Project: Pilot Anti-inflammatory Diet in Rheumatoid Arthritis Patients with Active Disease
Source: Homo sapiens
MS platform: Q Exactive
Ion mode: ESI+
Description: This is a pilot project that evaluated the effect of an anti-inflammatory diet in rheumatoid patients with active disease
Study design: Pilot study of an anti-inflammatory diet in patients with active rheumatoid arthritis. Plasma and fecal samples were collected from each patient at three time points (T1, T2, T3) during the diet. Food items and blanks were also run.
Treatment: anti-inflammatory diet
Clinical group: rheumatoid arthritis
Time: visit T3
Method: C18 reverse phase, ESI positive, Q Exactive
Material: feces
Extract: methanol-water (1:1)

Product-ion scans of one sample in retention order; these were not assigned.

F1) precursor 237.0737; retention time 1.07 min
(237.0732 999)
(137.1077 347)
(219.0630 334)
(101.0604 121)
(86.0970 102)
(84.0816 99)
(142.0494 88)

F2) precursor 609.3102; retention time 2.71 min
(609.3094 999)
(70.0658 133)
(86.0969 121)
(84.0813 64)
(148.0750 59)
(72.0813 56)
(196.0958 52)
(109.9607 51)
(119.0490 50)

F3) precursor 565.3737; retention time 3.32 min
(565.3763 999)
(315.1691 136)
(168.1019 131)
(86.0970 125)
(316.1758 119)
(180.1024 112)
(70.0657 107)
(83.0861 85)
(558.0541 81)
(89.0602 73)
(126.0914 72)
(136.0764 68)
(84.0812 68)
(91.9191 66)
(226.8261 65)
(90.0987 62)

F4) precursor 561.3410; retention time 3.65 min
(561.3434 999)
(126.0914 144)
(206.0820 143)
(83.0861 108)
(180.1030 93)
(543.3285 83)
(301.1551 56)
(208.8756 54)
(116.0706 54)
(51.9826 39)

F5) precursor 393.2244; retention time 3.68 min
(393.2243 999)
(83.0860 187)
(70.0656 168)
(375.2155 165)
(126.0918 164)
(55.0551 155)
(145.1014 146)
(84.0813 114)
(375.2635 107)
(328.2254 105)
(91.9189 96)
(95.0861 83)
(81.0705 77)
(152.1314 77)
(87.0923 76)
(109.1015 75)
(66.8850 61)
(82.0799 55)

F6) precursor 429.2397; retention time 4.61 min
(429.2390 999)
(95.0860 101)
(145.1009 80)
(81.0704 80)
(107.0856 73)
(161.1329 69)
(375.1828 59)
(411.2191 57)
(149.0958 56)
(131.0855 53)
(105.0701 53)
(83.0860 53)
(109.1016 51)
(119.0856 50)
(327.1605 49)
(121.1011 49)
(93.0701 48)
(173.1335 46)
(147.1177 45)
(84.0814 44)
(193.8770 44)
(100.8720 42)

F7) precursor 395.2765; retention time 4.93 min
(395.2777 999)
(81.0706 108)
(95.0861 108)
(187.1485 98)
(147.1166 85)
(317.2475 78)
(159.1174 73)
(145.1011 65)
(121.1014 64)
(107.0858 62)
(173.1325 61)
(109.1016 61)
(69.0703 59)
(119.0859 56)
(189.1638 55)
(83.0859 54)
(93.0702 49)
(335.2539 49)
(133.1011 48)
(295.8682 47)
(137.1332 45)
(97.1020 43)

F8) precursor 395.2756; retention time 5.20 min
(395.2776 999)
(335.2554 166)
(95.0860 129)
(81.0705 128)
(119.0856 102)
(161.1330 101)
(159.1166 75)
(121.1010 71)
(187.1482 67)
(163.1478 65)
(154.0454 63)
(109.1015 63)
(113.8662 60)
(227.2107 51)
(149.1318 50)

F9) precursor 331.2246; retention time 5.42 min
(331.2245 999)
(76.0400 115)
(95.0863 77)
(309.1679 69)
(81.0705 67)
(172.9672 55)

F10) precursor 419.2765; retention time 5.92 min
(419.2759 999)
(355.2168 370)
(337.2059 123)
(317.2806 49)
(176.1218 42)

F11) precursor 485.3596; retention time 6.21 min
(485.3646 999)
(187.0366 148)
(321.2752 121)
(203.7858 39)
(153.9957 35)

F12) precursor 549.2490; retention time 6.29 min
(549.2492 999)
(521.2551 257)
(421.2383 111)
(493.2603 74)
(433.1994 66)
(476.2162 43)
(420.2308 36)
(461.1971 30)
(448.2242 27)
(462.1984 22)
(447.2150 18)
(503.2412 18)
(419.2266 18)
(449.2310 16)
(475.2081 15)
(399.2464 10)
(341.1664 9)
(90.0872 8)
(168.9415 8)
(240.2030 8)

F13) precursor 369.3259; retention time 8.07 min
(369.3224 999)
(187.1231 254)
(95.0859 183)
(161.1326 146)
(81.0703 122)
(309.1857 99)
(109.1016 95)
(147.1167 87)
(69.0709 87)
(147.9467 82)
(76.0025 72)
(141.9652 70)
(249.2778 70)
(135.1165 68)
(277.0183 66)

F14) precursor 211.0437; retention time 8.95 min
(152.0065 999)
(151.0114 141)
(170.0302 126)
(168.0766 65)

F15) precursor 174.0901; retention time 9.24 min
(174.0900 999)
(133.0636 271)
(92.0373 211)
(70.0241 55)

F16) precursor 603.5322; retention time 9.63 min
(603.5317 999)
(319.2617 155)
(309.1899 101)
(309.2204 75)
(219.1872 57)
(170.1117 57)
(261.8041 54)
(101.8972 52)
(318.9118 50)
(147.9619 48)
(120.0407 48)
